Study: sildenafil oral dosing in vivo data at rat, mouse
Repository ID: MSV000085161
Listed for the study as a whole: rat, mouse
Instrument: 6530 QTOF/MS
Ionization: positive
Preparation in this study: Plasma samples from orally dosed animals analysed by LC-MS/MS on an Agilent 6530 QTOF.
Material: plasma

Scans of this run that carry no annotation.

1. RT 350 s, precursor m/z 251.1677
134.8863 999
116.9892 959
105.0683 909
109.0905 650
121.0947 639
111.0486 616
104.0565 593
103.0011 509
118.9214 498
119.0847 485
121.0482 464
123.0874 461
152.8981 455
137.0636 440
110.0537 419
136.9104 398
217.0987 384
147.1272 380
118.8897 366
150.0951 326
130.0584 319
154.0670 306

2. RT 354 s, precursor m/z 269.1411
109.0634 999
134.8918 775
100.9334 738
111.0794 679
111.0359 559
152.9037 535
121.1015 522
105.0709 502
121.0008 429
116.9930 350
192.8701 329
108.0425 327
109.0981 316
108.0952 306
111.9869 283
128.0578 282
120.9561 270
153.9069 263
118.9156 238
172.0850 235
134.9309 211
156.0432 206

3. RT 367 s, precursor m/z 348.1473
107.0524 999
225.0900 692
131.0525 472
226.1000 421
207.0816 369
133.0598 237
224.0833 231
210.0781 217
258.8680 210
179.0833 205
147.0579 200
204.9645 198
197.0983 197
101.0206 178
119.0793 168
109.0692 167
205.0169 166
198.8316 164
144.0518 160
157.0916 159
123.0492 158
169.0564 157

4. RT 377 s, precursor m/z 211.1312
121.0663 999
131.9288 814
134.8930 595
134.0901 542
153.0571 440
105.0687 431
122.0760 392
168.0461 333
130.0585 312
109.1294 299
144.0855 299
140.0568 284
108.0778 257
146.9118 254
158.1043 253
132.0357 227
169.0508 220
197.1261 220
109.0550 214
146.0511 209
143.0514 202
135.0684 177

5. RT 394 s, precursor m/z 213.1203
131.9310 999
156.0648 424
111.9603 293
134.8972 289
126.9294 276
109.0662 262
139.0772 253
150.9180 235
123.0840 222
140.9549 202
134.9471 201
120.0794 191
128.9537 187
115.0706 169
104.9573 166
131.9861 164
128.0547 142
142.9589 142
197.1261 140
115.0486 135
112.9978 133
123.8871 129

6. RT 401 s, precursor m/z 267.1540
120.0849 999
121.0558 827
135.0441 699
120.9510 653
115.9694 599
120.0335 561
119.0838 526
124.0599 519
115.0511 500
146.0511 500
123.1181 493
138.0853 485
116.9820 481
130.9953 469
109.0634 468
224.0882 449
127.0570 398
107.0876 378
165.0684 375
123.1414 347
103.9455 344
175.0696 336

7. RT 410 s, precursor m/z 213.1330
110.9567 999
121.0878 850
122.9442 736
130.0610 516
156.0779 511
131.9248 503
149.0964 444
122.9064 412
132.8977 411
113.0133 380
105.0642 330
120.9530 326
136.0790 315
168.0477 303
150.8680 293
111.0256 289
129.0639 273
129.0825 263
110.9990 246
105.9648 232
141.0334 220
128.0647 215

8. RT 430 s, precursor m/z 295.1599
116.9962 999
113.9710 960
148.9085 873
160.9991 868
202.9025 708
123.0829 614
118.9166 589
151.0535 580
152.8978 458
173.0976 454
164.0681 435
118.9986 428
126.0517 420
121.0678 383
193.1343 364
180.0502 363
175.9117 358
150.8991 356
138.8830 319
200.9273 316
131.0832 311
196.1086 307

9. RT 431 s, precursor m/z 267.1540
116.9928 999
148.0844 573
118.9349 523
105.0623 484
110.9576 464
136.9298 439
124.8999 403
150.9146 396
123.0769 390
110.0845 385
120.9485 369
130.0744 359
131.0328 350
197.1184 334
116.9459 328
109.1020 246
131.0541 241
148.9344 222
101.0615 216
181.0689 207
129.0686 204
120.9094 203

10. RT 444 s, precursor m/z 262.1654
109.0612 999
116.9781 825
123.0857 670
107.0845 624
106.0673 538
118.9714 523
128.9395 515
109.0950 497
122.0270 458
121.0964 448
205.1180 430
137.1154 429
171.0288 401
146.0557 399
100.9264 390
123.1115 382
188.0920 376
114.9454 366
114.9040 326
157.1058 326
160.1163 311
164.1169 310

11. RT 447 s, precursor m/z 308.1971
196.1319 999
123.0435 394
165.9064 370
109.9706 283
197.1322 280
150.9196 280
144.9499 275
148.1027 270
291.1243 243
123.0784 219
107.0731 216
123.0066 200
115.9716 191
136.9231 176
163.0917 175
109.9930 172
100.0717 171
112.9932 159
160.9008 141
100.9257 138
101.0574 135
220.1224 130

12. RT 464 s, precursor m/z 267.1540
105.0678 999
116.9919 920
150.9230 836
177.0938 612
123.0726 596
151.0442 559
109.0588 522
127.0718 492
118.9179 487
117.0675 480
109.1069 411
138.9612 410
121.0924 382
182.0769 371
133.9764 366
122.1042 353
151.9055 351
162.9846 335
215.0416 328
175.0991 320
134.8889 298
134.9989 293

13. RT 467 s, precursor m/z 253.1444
105.0649 999
145.1002 945
116.9949 944
123.0739 904
108.0767 719
152.9001 656
110.1074 610
132.0168 604
145.0051 577
108.9671 547
121.0598 538
139.0696 498
110.9546 440
132.9036 428
129.0035 408
107.0821 394
106.0701 381
109.0596 353
133.0989 348
163.0004 339
195.1510 332
184.0899 322

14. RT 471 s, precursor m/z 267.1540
152.8998 999
145.1033 622
118.9142 539
134.8907 444
113.0465 416
128.0559 378
157.0641 368
138.8821 339
121.0915 338
121.9509 321
123.0818 316
116.9952 310
135.0805 278
194.0253 277
224.0480 274
110.9791 268
148.9102 265
133.0972 251
105.0711 240
154.8452 215
159.0988 208
148.9363 208

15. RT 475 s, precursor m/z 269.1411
105.0664 999
152.9042 729
116.9919 599
107.0858 545
111.0439 470
118.9476 457
119.0827 443
157.1023 412
117.0688 391
109.0639 325
140.9534 306
122.1023 298
123.0381 293
131.0796 291
134.8897 289
123.0690 289
100.9496 262
133.8891 247
153.0424 240
119.1033 238
121.1003 210
154.0596 208

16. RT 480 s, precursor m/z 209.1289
105.0690 999
136.0478 938
116.9900 662
181.0702 612
102.9950 593
134.9002 575
174.9600 566
118.0661 527
120.9508 499
105.0348 460
193.0674 415
119.9742 415
181.0934 408
133.0117 371
133.0980 371
120.9704 345
183.0848 343
132.1009 308
195.0461 298
121.0896 272
105.1119 255
183.1253 253

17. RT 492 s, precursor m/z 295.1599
102.9953 999
152.9012 981
134.8913 909
123.0778 881
109.1024 822
178.0632 793
107.9073 618
118.9219 563
125.8750 563
128.9434 558
167.9120 552
130.9556 535
108.0797 525
122.9358 525
100.9752 506
136.9211 493
147.0803 490
163.1054 481
137.9660 481
131.0392 472
186.9162 463
236.7907 463

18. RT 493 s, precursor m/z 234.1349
134.8907 999
116.9897 293
119.0619 285
131.0775 264
158.0900 249
130.9005 177
100.9327 163
176.1164 162
123.0712 161
136.0787 152
152.8989 137
105.0502 134
133.0899 130
118.9184 128
131.9256 127
111.0799 99
106.0763 97
159.0991 88
150.0632 84
129.0502 84
107.0446 82
108.9930 79

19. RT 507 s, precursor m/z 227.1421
100.9303 999
109.0624 853
100.9552 497
123.0766 432
109.0955 415
134.8873 303
103.0555 239
107.0793 215
123.1108 205
118.9425 186
152.8987 186
121.0622 178
126.9310 177
116.0574 165
147.1211 158
132.0881 155
105.0804 145
101.8900 140
129.0643 137
134.0921 132
136.1340 122
113.9642 122

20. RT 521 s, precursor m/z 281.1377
150.9300 999
118.9198 840
123.0789 738
109.9675 570
205.0867 411
121.0642 381
177.0706 352
116.9955 350
115.0527 346
130.8950 345
139.0298 337
147.0017 336
144.0982 326
178.0593 323
209.1051 315
130.9222 310
109.0260 309
109.0648 308
147.9560 307
195.0990 303
119.0828 299
161.0004 281

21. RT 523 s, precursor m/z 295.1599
119.0875 999
109.0966 879
100.9272 809
109.0685 539
114.9528 538
160.9970 504
127.0721 411
156.9018 410
140.9619 393
139.0361 361
169.9034 358
191.0127 353
132.0223 337
150.9181 332
101.9267 319
146.9167 319
105.0643 307
176.8872 298
128.9973 296
135.0267 291
134.9802 291
124.9697 285

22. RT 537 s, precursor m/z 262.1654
100.9328 999
119.0839 878
105.0711 814
143.0675 580
128.0538 527
111.0362 403
144.0829 388
113.9749 382
176.0736 368
152.8648 309
146.1049 279
117.0632 279
236.0560 278
198.0714 269
130.9644 265
121.0935 230
146.9637 226
133.0345 214
131.0044 213
124.0815 210
123.0852 197
131.0886 196

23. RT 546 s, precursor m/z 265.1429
137.0678 999
100.9675 979
122.0741 585
123.0335 484
168.0553 470
119.0824 470
123.0997 436
131.0827 432
153.0696 426
115.0517 426
123.0793 413
118.9817 392
118.0581 372
102.9899 368
248.1210 360
136.9224 341
166.9309 339
111.0371 331
104.0267 324
137.1130 307
135.0740 288
129.9507 287

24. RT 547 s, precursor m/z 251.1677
116.9913 999
108.0830 964
132.9729 677
119.0865 664
116.0594 657
147.0728 647
122.9493 613
177.1145 612
145.0999 603
139.0463 537
128.0552 532
123.0767 489
105.0812 445
147.9057 441
100.9269 440
148.9114 417
119.9815 407
187.0994 405
109.0473 400
138.9655 393
134.8962 388
116.0817 318

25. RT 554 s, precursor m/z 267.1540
119.0836 999
116.9921 703
112.9593 652
174.9394 573
115.0554 569
125.0909 569
178.0735 521
134.8912 508
121.0610 478
100.9255 456
105.0667 420
138.0848 395
170.8596 371
112.0680 363
144.0282 348
109.0992 335
239.1493 332
131.0473 330
155.0882 322
133.9587 307
144.0750 296
131.0833 271

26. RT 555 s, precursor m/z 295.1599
136.9247 999
119.0844 839
176.9565 806
123.0526 737
109.0675 679
135.0020 585
131.9292 555
113.9576 539
114.9869 527
161.0057 521
147.0451 480
128.9414 474
167.0088 452
144.9167 448
215.0271 446
167.1061 442
175.9825 442
128.0532 434
163.0732 428
162.9072 391
137.0707 379
145.1051 365

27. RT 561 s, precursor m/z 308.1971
196.1350 999
197.1340 293
109.0670 262
136.9317 231
125.1045 203
120.9158 171
125.0597 145
105.0694 139
117.0112 121
196.2087 119
153.0989 119
134.8872 111
153.9894 106
132.8869 94
142.9503 91
123.0886 91
108.9750 88
111.0729 87
154.0627 86
119.0762 76
205.7554 76
101.0949 76

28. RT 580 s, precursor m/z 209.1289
107.0799 999
108.0777 957
102.9969 865
107.0492 735
118.0609 602
105.0735 578
147.0768 528
134.8895 492
168.0733 432
156.0799 415
154.0758 393
110.1050 379
113.0560 375
117.0685 362
120.9573 352
119.0828 348
143.0867 348
133.0982 340
134.0165 314
109.9172 313
127.0510 296
193.1456 272

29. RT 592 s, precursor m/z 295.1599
145.0950 999
111.0417 906
107.0882 875
134.1044 758
136.9326 668
137.0610 663
148.8393 622
128.9287 562
130.0778 498
134.9962 475
118.9216 471
133.9086 453
119.0139 448
122.0672 447
149.1146 446
134.8917 416
151.9763 411
157.0681 408
168.8643 391
111.9616 378
109.0849 375
105.0637 361

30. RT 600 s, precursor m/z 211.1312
109.0624 999
103.0513 827
135.0948 589
105.0663 564
150.9842 559
120.9523 437
105.9642 429
134.8962 392
167.0637 373
121.0919 354
131.9296 340
152.0593 340
121.0648 298
107.0865 286
111.8767 268
132.0839 253
122.9664 246
186.1283 236
151.0325 225
104.9592 208
154.0608 197
111.1216 185

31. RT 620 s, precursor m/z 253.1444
111.0772 999
121.0577 649
105.0772 506
134.8941 495
100.9291 430
153.0605 430
111.0467 426
116.9862 410
119.0900 379
137.0943 362
121.1036 354
185.0942 330
127.0549 312
131.0793 307
171.0067 291
135.0794 287
109.0597 285
136.9242 271
123.0718 268
140.9268 261
123.0947 257
130.8960 255

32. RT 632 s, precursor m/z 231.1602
100.9335 999
114.9697 969
134.8913 952
107.0831 943
132.8986 864
148.1158 828
145.0798 819
114.9437 783
122.9414 779
109.0963 768
121.0477 739
176.0390 669
189.0666 655
118.0054 655
131.9319 599
110.0674 536
104.0440 533
105.0733 530
119.0781 486
131.0879 446
118.9136 417
147.0972 405

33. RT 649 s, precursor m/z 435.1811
283.1185 999
311.1461 164
284.1238 156
255.1204 126
299.1107 122
254.0697 81
300.1156 78
166.0981 75
312.1520 73
285.1238 56
164.0755 54
268.1028 50
269.1302 47
283.2615 39
297.1328 39
267.1150 39
211.0715 38
278.1158 37
296.1121 36
282.1147 36
364.0966 35
361.1366 34

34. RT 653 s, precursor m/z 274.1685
172.9520 999
174.9547 849
123.1187 650
134.8869 619
109.0628 594
140.9510 564
114.9848 524
137.0974 418
105.0675 415
144.9574 414
144.9195 411
111.0851 403
118.9169 384
136.9238 379
131.0841 375
120.0897 374
119.0867 357
123.0787 353
107.0859 346
156.8801 344
118.9495 298
109.0965 290

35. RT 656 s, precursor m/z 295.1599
110.9897 999
119.0865 769
122.9893 744
151.0180 631
127.9878 467
152.9033 386
115.0494 370
128.8701 370
109.0693 344
125.0035 316
151.0571 314
136.9215 313
116.0635 308
107.0491 299
160.0918 292
125.0693 285
123.0844 270
111.0417 270
158.8669 250
150.0189 232
174.8735 228
120.9698 208

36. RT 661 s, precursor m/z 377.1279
284.1238 999
283.1189 371
312.1633 337
255.1179 329
285.1300 218
331.0810 202
313.1538 180
256.1057 163
166.0947 123
269.1258 123
136.0540 102
227.0888 100
239.0893 88
240.1050 88
138.0689 85
223.0695 75
332.0932 70
213.0732 66
228.0974 66
303.0657 64
227.1236 62
226.0955 58

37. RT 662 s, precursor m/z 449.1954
283.1179 999
284.1236 329
311.1486 281
312.1585 206
285.1337 150
299.1107 135
282.1101 114
313.1562 111
255.1268 90
166.0952 88
361.1389 72
254.0851 63
332.0872 57
267.0825 53
210.0601 53
392.1349 50
418.1569 49
331.0806 49
267.1168 44
378.1282 43
313.2159 41
333.0783 40

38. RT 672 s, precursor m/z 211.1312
131.9309 999
120.9542 676
128.0604 571
109.0640 545
196.0702 505
121.0662 500
134.9003 467
115.0499 433
105.0689 397
179.0694 390
183.0392 387
120.9755 365
186.1135 350
105.0852 329
181.0651 325
132.9021 303
130.0322 276
129.9307 273
116.0477 245
139.0806 228
102.9263 213
121.1235 200

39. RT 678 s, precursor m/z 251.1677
105.0686 999
107.0827 989
134.9119 779
111.0405 630
119.0867 602
134.8880 597
109.0701 399
104.1128 381
100.9741 376
149.0895 371
145.0592 370
103.0532 369
197.0688 364
152.9001 346
121.0647 345
116.0600 324
137.0853 316
136.9223 313
103.9848 298
130.0725 290
236.0393 278
123.0731 278

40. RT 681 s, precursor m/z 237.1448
123.0770 999
109.0673 938
105.0680 812
107.0518 673
129.0645 667
110.9909 626
118.9178 566
147.0089 547
139.0443 513
121.0997 492
114.9834 482
179.0634 469
115.0536 464
117.0689 440
134.9893 389
142.0756 377
136.8855 373
116.0657 371
109.0991 365
136.0907 362
101.9696 322
102.0386 310

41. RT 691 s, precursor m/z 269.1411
123.0799 999
152.9037 531
118.9415 491
105.0719 428
111.0772 393
111.0393 380
138.9598 324
109.0635 315
116.9681 257
111.0974 256
153.9007 251
119.0790 231
142.0768 209
230.0664 207
121.0661 201
135.0728 201
121.1003 191
137.9632 191
120.0814 190
113.0569 187
119.0093 173
101.0199 170

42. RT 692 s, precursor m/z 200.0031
123.0781 999
141.0534 915
161.0326 700
116.9726 685
110.1033 593
118.0665 540
173.0804 498
102.0480 473
154.0606 438
115.0511 426
132.0328 354
110.0507 354
107.0425 350
132.0777 332
133.0412 326
107.0714 318
141.0961 316
108.0522 309
124.9361 301
110.9665 295
113.9645 293
129.0473 290

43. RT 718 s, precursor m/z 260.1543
123.0834 999
109.0607 399
119.0831 396
111.0798 371
136.0935 369
105.0641 330
149.0620 309
121.0908 302
107.0873 286
122.0705 261
100.9641 253
151.0537 245
161.1252 230
109.1016 228
100.9396 225
111.0416 212
114.9891 190
160.0704 182
120.8883 164
123.9941 160
123.9552 154
188.1410 153

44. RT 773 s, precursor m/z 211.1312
105.0724 999
133.0524 854
131.9284 830
136.1078 810
110.0572 774
115.0510 566
139.0354 563
119.0833 479
157.0713 459
123.0757 419
103.0480 389
102.0211 343
107.0818 325
134.8910 316
109.0631 295
116.9927 294
109.0968 287
100.9331 268
168.0478 265
120.9726 226
123.0991 186
138.0457 182

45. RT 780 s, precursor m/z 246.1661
107.0826 999
100.9301 861
109.0680 512
111.0765 417
123.0533 399
109.1005 390
108.0855 385
201.0473 384
121.0873 382
123.0835 367
119.0875 294
105.0725 291
114.8735 266
140.9527 257
100.9755 255
136.1041 235
113.9593 232
106.0771 230
144.9211 221
114.9488 220
128.0560 207
113.8864 184

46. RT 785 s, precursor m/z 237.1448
123.0800 999
129.0627 935
140.0480 699
105.0668 679
116.9874 439
105.0283 406
100.9286 368
116.9606 361
117.9936 349
118.9890 332
143.0805 323
122.0791 319
102.0232 302
159.1138 292
177.0691 291
111.9880 286
118.9258 266
121.0663 244
157.1017 244
166.0592 240
108.0779 236
112.9627 209

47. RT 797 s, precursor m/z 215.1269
109.0619 999
123.0430 545
166.9071 473
121.0989 467
113.9653 420
116.0713 399
128.0099 398
166.0724 398
157.0844 392
120.0988 358
114.0310 338
115.0459 329
117.0671 303
120.9476 283
117.0020 263
134.8934 248
109.0905 243
123.0775 242
102.9490 237
128.0601 232
193.0109 222
152.8534 221

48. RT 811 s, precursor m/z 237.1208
105.0722 999
123.0801 771
117.0664 570
110.1014 325
124.0790 255
118.0685 253
106.0753 240
107.0806 234
151.0538 218
153.0121 218
104.0187 217
164.0472 212
129.0678 207
109.0619 200
115.0569 190
123.1198 185
111.0689 178
148.9048 168
122.0679 154
116.9968 153
131.0397 146
120.0838 145

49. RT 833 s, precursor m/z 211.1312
134.8868 999
155.0668 803
109.0650 697
110.1073 615
106.0312 603
102.0453 567
129.0679 504
183.0674 445
118.9729 394
116.0424 391
177.0936 390
162.9980 359
104.9665 328
155.0977 322
154.9082 320
120.9541 316
123.0824 296
131.0455 291
140.9448 283
122.1015 279
143.0614 277
128.0619 276

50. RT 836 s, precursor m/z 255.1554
119.0835 999
109.0599 998
146.0714 988
120.9475 799
123.0770 686
152.9286 683
113.0562 658
136.0721 601
112.0856 576
107.0898 573
144.9816 568
136.9314 567
111.0492 566
143.0815 566
152.9574 556
144.9570 544
171.9698 532
172.9572 524
140.0856 521
105.0696 512
135.1089 462
151.0574 451

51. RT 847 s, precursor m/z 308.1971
196.1302 999
105.0678 367
123.0782 356
210.0123 338
116.9614 270
197.1449 230
146.9145 229
189.0345 220
144.0860 215
125.1009 203
121.0654 197
175.0282 183
101.0592 173
123.0406 164
129.0572 155
162.1208 145
115.9668 144
160.9611 142
153.0940 137
152.9727 132
152.9031 115
226.9289 110

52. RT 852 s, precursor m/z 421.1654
299.1116 999
255.1252 889
283.1176 799
300.1102 164
256.1292 150
285.1290 140
315.0700 117
166.0992 103
121.0658 97
135.0741 97
284.1224 91
121.0977 85
186.8182 85
123.0804 83
194.1219 82
149.0556 80
120.0514 76
132.0634 75
162.9420 74
255.2271 65
213.0726 65
167.0988 62

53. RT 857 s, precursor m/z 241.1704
123.0832 999
155.1178 782
108.0428 722
105.0721 619
113.9652 454
100.9291 420
101.9360 414
109.0612 385
113.0579 351
110.0924 350
134.0591 330
121.1072 320
111.0397 284
107.0852 280
116.9861 277
155.1639 269
111.1029 262
129.0720 257
109.1061 255
122.0736 254
112.9670 249
137.0741 248

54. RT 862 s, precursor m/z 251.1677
139.0776 999
116.9954 947
152.9037 901
101.0578 828
105.0679 784
106.0634 709
133.0906 704
129.0673 691
130.9016 645
121.0639 566
122.0940 538
113.9623 528
120.9527 513
109.0620 503
115.0525 472
127.0507 419
111.0770 418
148.0793 403
130.9254 377
105.0313 361
167.0534 360
131.9241 353

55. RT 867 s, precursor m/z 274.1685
105.0696 999
172.9602 659
111.0771 567
144.9577 498
139.0734 438
146.1043 408
148.9087 376
113.9617 322
121.0910 319
107.0757 312
106.9560 290
117.0647 284
173.9597 282
114.9488 272
134.8884 249
174.9525 247
109.0972 217
109.0262 211
173.0911 204
163.0643 202
133.0833 201
111.1024 197

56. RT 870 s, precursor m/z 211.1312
105.0691 999
131.9290 633
133.0640 543
142.0784 494
100.9306 459
117.0666 446
116.0513 346
133.1099 283
117.0854 277
102.0315 268
103.9518 257
107.0472 238
119.0907 231
100.9765 230
139.0782 218
197.1171 210
122.9357 199
124.1225 182
140.9478 175
123.0567 158
124.0891 155
185.0909 152

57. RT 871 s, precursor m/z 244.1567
119.0835 999
123.0785 833
105.0705 829
107.0822 698
109.0610 553
131.9310 550
123.1095 487
100.9288 450
106.0715 412
143.8837 405
120.9558 390
135.0799 363
138.9634 323
108.0454 317
112.9682 316
111.0567 309
101.9451 295
134.8976 273
122.9614 272
130.0800 248
139.0339 243
103.0447 236

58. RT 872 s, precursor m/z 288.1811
123.0774 999
105.0705 679
121.9489 491
207.1044 486
130.0278 476
108.0852 388
101.9484 358
140.9484 355
109.0607 324
112.9500 319
163.9952 318
106.0189 307
198.9617 307
123.1105 291
129.0639 284
158.0982 268
115.0800 257
110.9853 233
284.8275 227
220.0327 221
120.9499 219
135.1054 212

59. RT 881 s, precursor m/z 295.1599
123.0802 999
105.0722 812
116.9672 742
124.0617 642
111.0404 486
107.0780 420
124.9314 383
131.1000 359
138.9348 352
109.0691 350
136.9285 334
278.1458 332
125.0876 329
150.0809 323
145.0979 306
139.0779 296
132.0783 295
113.9620 288
118.9182 286
169.0930 283
121.0849 280
105.0301 279

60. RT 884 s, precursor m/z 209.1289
105.0289 999
106.0591 890
124.0479 853
105.0664 712
134.8902 678
162.0916 600
194.0626 572
168.1170 562
161.0962 480
119.0762 431
103.0569 364
106.0279 359
107.0451 343
102.9899 316
168.0775 309
107.0798 285
123.0485 282
110.0597 276
131.0766 276
147.0721 268
116.0781 256
101.0151 230
